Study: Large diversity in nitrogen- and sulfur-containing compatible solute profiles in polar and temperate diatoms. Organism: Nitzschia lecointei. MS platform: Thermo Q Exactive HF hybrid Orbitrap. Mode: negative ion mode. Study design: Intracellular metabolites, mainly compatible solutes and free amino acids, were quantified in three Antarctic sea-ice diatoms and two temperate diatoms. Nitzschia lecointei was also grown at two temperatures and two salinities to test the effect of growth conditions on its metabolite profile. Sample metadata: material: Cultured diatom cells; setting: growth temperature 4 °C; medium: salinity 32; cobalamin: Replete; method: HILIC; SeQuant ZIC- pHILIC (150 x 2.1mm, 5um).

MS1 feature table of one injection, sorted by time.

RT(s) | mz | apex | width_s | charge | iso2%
1186 | 61.004 | 2.5e5 | 22 | - | -
1186 | 143.107 | 1.4e5 | 34 | - | -
1186 | 157.012 | 1.1e5 | 5 | - | -
1187 | 125.035 | 3.5e5 | 11 | - | -
1187 | 171.012 | 1.6e5 | 91 | - | -
1188 | 201.078 | 1.6e5 | 19 | - | -
1189 | 138.066 | 3.1e5 | 16 | - | -
1189 | 172.062 | 2.3e5 | 12 | - | -
1189 | 135.055 | 1.5e5 | 11 | - | -
1189 | 94.992 | 1.4e5 | 40 | - | -
1189 | 84.008 | 1.2e5 | 15 | - | -
1189 | 119.061 | 8.3e4 | 6 | - | -
1190 | 115.003 | 9.5e4 | 10 | - | -
1191 | 130.040 | 6.3e5 | 9 | - | -
1191 | 147.067 | 3.7e5 | 7 | - | -
1191 | 146.035 | 2.7e5 | 7 | - | -
1191 | 152.046 | 2.3e5 | 13 | - | -
1191 | 216.089 | 2.2e5 | 33 | - | -
1191 | 89.013 | 2.0e5 | 6 | - | -
1191 | 96.056 | 1.6e5 | 44 | - | -
1191 | 210.078 | 1.5e5 | 10 | - | -
1191 | 184.062 | 1.4e5 | 13 | - | -
1191 | 156.056 | 1.4e5 | 4 | - | -
1191 | 185.083 | 1.4e5 | 13 | - | -
1191 | 203.093 | 1.3e5 | 9 | - | -
1191 | 122.967 | 9.2e4 | 10 | - | -
1191 | 200.094 | 8.5e4 | 7 | - | -
1191 | 131.035 | 7.4e5 | 9 | - | -
1191 | 107.024 | 6.8e5 | 7 | - | -
1191 | 65.997 | 6.1e5 | 14 | - | -
1191 | 82.040 | 5.4e5 | 11 | - | -
1191 | 107.043 | 4.7e5 | 14 | - | -
1191 | 189.078 | 4.2e5 | 8 | - | -
1191 | 90.009 | 4.0e5 | 4 | - | -
1191 | 93.008 | 3.7e5 | 7 | - | -
1191 | 161.046 | 3.4e5 | 7 | - | -
1191 | 149.046 | 3.3e5 | 19 | - | -
1191 | 97.040 | 3.0e5 | 11 | - | -
1191 | 202.073 | 2.9e5 | 15 | - | -
1191 | 116.024 | 2.9e5 | 6 | - | -
1191 | 133.040 | 2.8e5 | 7 | - | -
1191 | 173.046 | 2.6e5 | 8 | - | -
1191 | 67.029 | 2.1e5 | 16 | - | -
1191 | 173.083 | 2.1e5 | 24 | - | -
1191 | 108.056 | 1.7e5 | 12 | - | -
1191 | 110.043 | 1.7e5 | 23 | - | -
1191 | 191.057 | 1.5e5 | 12 | - | -
1191 | 72.992 | 1.5e5 | 7 | - | -
1191 | 205.073 | 1.5e5 | 7 | - | -
1191 | 98.035 | 1.4e5 | 11 | - | -
1191 | 161.083 | 1.4e5 | 8 | - | -
1191 | 128.034 | 1.3e5 | 29 | - | -
1191 | 228.089 | 1.3e5 | 7 | - | -
1192 | 227.446 | 2.0e5 | 22 | - | -
1192 | 256.911 | 1.3e5 | 7 | - | -
1193 | 73.028 | 1.4e5 | 14 | - | -
1193 | 157.012 | 1.1e5 | 8 | - | -
1195 | 64.000 | 1.4e5 | 9 | - | -
1196 | 190.974 | 1.3e5 | 15 | - | -
1198 | 206.952 | 1.3e5 | 16 | - | -
1199 | 60.979 | 2.5e5 | 28 | - | -
1199 | 123.019 | 2.1e5 | 10 | - | -
1199 | 139.050 | 2.0e5 | 23 | - | -
1199 | 138.030 | 1.7e5 | 9 | - | -
1199 | 84.019 | 1.6e5 | 11 | - | -
1199 | 67.029 | 1.4e5 | 5 | - | -
1199 | 98.035 | 1.4e5 | 5 | - | -
1199 | 134.981 | 1.3e5 | 26 | - | -
1199 | 165.077 | 1.2e5 | 4 | - | -
1200 | 96.968 | 1.4e5 | 37 | - | -
1201 | 61.005 | 2.9e5 | 11 | - | -
1202 | 337.906 | 1.2e5 | 9 | - | -
1204 | 61.006 | 2.8e5 | 20 | - | -
1205 | 60.869 | 5.8e5 | 15 | - | -
1205 | 61.027 | 2.8e5 | 30 | - | -
1205 | 60.957 | 2.3e5 | 9 | - | -
1206 | 120.019 | 1.2e5 | 11 | - | -
1206 | 205.073 | 1.1e5 | 7 | - | -
1207 | 187.062 | 3.5e5 | 7 | - | -
1207 | 69.008 | 2.0e5 | 8 | - | -
1207 | 110.024 | 1.7e5 | 21 | - | -
1207 | 89.013 | 1.5e5 | 7 | - | -
1207 | 191.057 | 1.3e5 | 9 | - | -
1207 | 210.078 | 1.3e5 | 8 | - | -
1207 | 191.093 | 1.1e5 | 7 | - | -
1208 | 60.869 | 6.7e5 | 10 | - | -
1208 | 227.448 | 2.0e5 | 33 | - | -
1208 | 89.023 | 1.2e5 | 21 | - | -
1209 | 201.078 | 1.5e5 | 8 | - | -
1209 | 60.973 | 1.5e5 | 8 | - | -
1211 | 61.010 | 1.9e5 | 10 | - | -
1211 | 102.055 | 1.0e5 | 6 | - | -
1212 | 121.028 | 1.9e5 | 14 | - | -
1213 | 72.008 | 2.1e5 | 37 | - | -
1213 | 193.073 | 1.6e5 | 10 | - | -
1214 | 114.935 | 1.5e5 | 19 | - | -
1214 | 157.012 | 1.2e5 | 6 | - | -
1214 | 100.003 | 9.9e4 | 9 | - | -
1215 | 61.004 | 4.7e5 | 6 | - | -
1215 | 226.054 | 3.7e5 | 153 | - | -
1215 | 112.039 | 1.5e5 | 9 | - | -
1215 | 115.075 | 1.1e5 | 34 | - | -
1215 | 133.984 | 1.1e5 | 10 | - | -
1216 | 457.265 | 1.7e5 | 25 | - | -
1217 | 61.027 | 3.0e5 | 8 | - | -
1217 | 203.928 | 1.0e5 | 9 | - | -
1217 | 214.933 | 9.8e4 | 12 | - | -
1218 | 227.445 | 2.0e5 | 23 | - | -
1218 | 73.028 | 1.2e5 | 14 | - | -
1219 | 60.957 | 2.0e5 | 5 | - | -
1220 | 280.906 | 1.8e5 | 102 | - | -
1221 | 90.009 | 4.8e5 | 4 | - | -
1221 | 61.027 | 3.1e5 | 20 | - | -
1221 | 97.040 | 3.0e5 | 22 | - | -
1221 | 150.030 | 1.8e5 | 22 | - | -
1221 | 120.019 | 1.7e5 | 12 | - | -
1221 | 191.093 | 1.5e5 | 8 | - | -
1221 | 76.003 | 1.3e5 | 9 | - | -
1221 | 108.056 | 1.3e5 | 31 | - | -
1222 | 67.029 | 2.3e5 | 19 | - | -
1222 | 84.008 | 1.6e5 | 8 | - | -
1222 | 205.073 | 1.5e5 | 11 | - | -
1222 | 174.067 | 1.2e5 | 10 | - | -
1224 | 60.979 | 3.3e5 | 14 | - | -
1224 | 100.039 | 1.9e5 | 59 | - | -
1224 | 138.030 | 1.8e5 | 13 | - | -
1224 | 141.001 | 1.6e5 | 52 | - | -
1224 | 176.932 | 1.4e5 | 76 | - | -
1224 | 203.094 | 1.0e5 | 10 | - | -
1224 | 60.967 | 2.5e5 | 6 | - | -
1224 | 165.019 | 1.6e5 | 12 | - | -
1225 | 135.055 | 1.7e5 | 25 | - | -
1226 | 110.043 | 2.0e5 | 22 | - | -
1226 | 134.071 | 1.9e5 | 43 | - | -
1226 | 210.078 | 1.7e5 | 9 | - | -
1227 | 143.107 | 1.1e5 | 6 | - | -
1228 | 136.939 | 2.2e5 | 24 | - | -
1229 | 118.941 | 1.9e5 | 30 | - | -
1230 | 188.954 | 2.1e5 | 69 | - | -
1231 | 61.006 | 2.0e5 | 6 | - | -
1231 | 85.028 | 1.0e5 | 7 | - | -
1232 | 134.981 | 1.3e5 | 15 | - | -
1232 | 337.906 | 1.0e5 | 9 | - | -
1233 | 60.957 | 2.7e5 | 11 | - | -
1233 | 96.969 | 1.6e5 | 53 | - | -
1233 | 88.003 | 1.4e5 | 17 | - | -
1236 | 73.028 | 1.3e5 | 9 | - | -
1236 | 122.967 | 1.0e5 | 7 | - | -
1238 | 131.082 | 9.2e4 | 9 | - | -
1239 | 100.003 | 1.7e5 | 7 | - | -
1239 | 121.029 | 1.4e5 | 8 | - | -
1239 | 114.935 | 1.1e5 | 17 | - | -
1240 | 60.981 | 7.0e5 | 4 | - | -
1240 | 133.984 | 1.3e5 | 15 | - | -
1241 | 213.073 | 2.0e5 | 9 | - | -
1241 | 206.952 | 1.8e5 | 44 | - | -
1241 | 90.009 | 1.7e5 | 10 | - | -
1242 | 130.040 | 7.3e5 | 23 | - | -
1242 | 175.062 | 6.6e5 | 26 | - | -
1242 | 108.019 | 6.6e5 | 5 | - | -
1242 | 157.051 | 6.6e5 | 18 | - | -
1242 | 171.067 | 6.3e5 | 9 | - | -
1242 | 133.051 | 5.4e5 | 10 | - | -
1242 | 147.067 | 4.8e5 | 8 | - | -
1242 | 121.040 | 4.8e5 | 10 | - | -
1242 | 160.051 | 4.6e5 | 6 | - | -
1242 | 161.046 | 4.4e5 | 9 | - | -
1242 | 152.046 | 3.7e5 | 9 | - | -
1242 | 190.073 | 3.7e5 | 6 | - | -
1242 | 177.078 | 3.6e5 | 10 | - | -
1242 | 150.030 | 3.2e5 | 7 | - | -
1242 | 94.004 | 2.6e5 | 11 | - | -
1242 | 120.019 | 2.5e5 | 7 | - | -
1242 | 179.057 | 2.3e5 | 13 | - | -
1242 | 205.073 | 2.2e5 | 6 | - | -
1242 | 228.089 | 2.1e5 | 14 | - | -
1242 | 184.062 | 1.9e5 | 15 | - | -
1242 | 138.030 | 1.9e5 | 8 | - | -
1242 | 160.062 | 1.8e5 | 20 | - | -
1242 | 191.093 | 1.8e5 | 4 | - | -
1242 | 174.067 | 1.7e5 | 14 | - | -
1242 | 129.030 | 1.3e5 | 7 | - | -
1242 | 185.083 | 1.1e5 | 8 | - | -
1242 | 239.949 | 8.6e4 | 8 | - | -
1243 | 110.024 | 1.6e5 | 14 | - | -
1243 | 162.959 | 1.5e5 | 6 | - | -
1243 | 135.067 | 1.0e5 | 5 | - | -
1243 | 165.019 | 1.5e5 | 17 | - | -
1243 | 128.034 | 1.3e5 | 28 | - | -
1243 | 116.034 | 1.2e5 | 8 | - | -
1244 | 98.035 | 2.1e5 | 16 | - | -
1244 | 193.073 | 2.0e5 | 13 | - | -
1244 | 162.078 | 1.3e5 | 12 | - | -
1245 | 61.018 | 5.5e5 | 9 | - | -
1245 | 228.070 | 1.3e5 | 11 | - | -
1245 | 122.967 | 1.1e5 | 12 | - | -
1246 | 222.915 | 2.0e5 | 58 | - | -
1246 | 91.021 | 1.2e5 | 7 | - | -
1247 | 61.027 | 3.2e5 | 23 | - | -
1248 | 61.011 | 1.5e5 | 21 | - | -
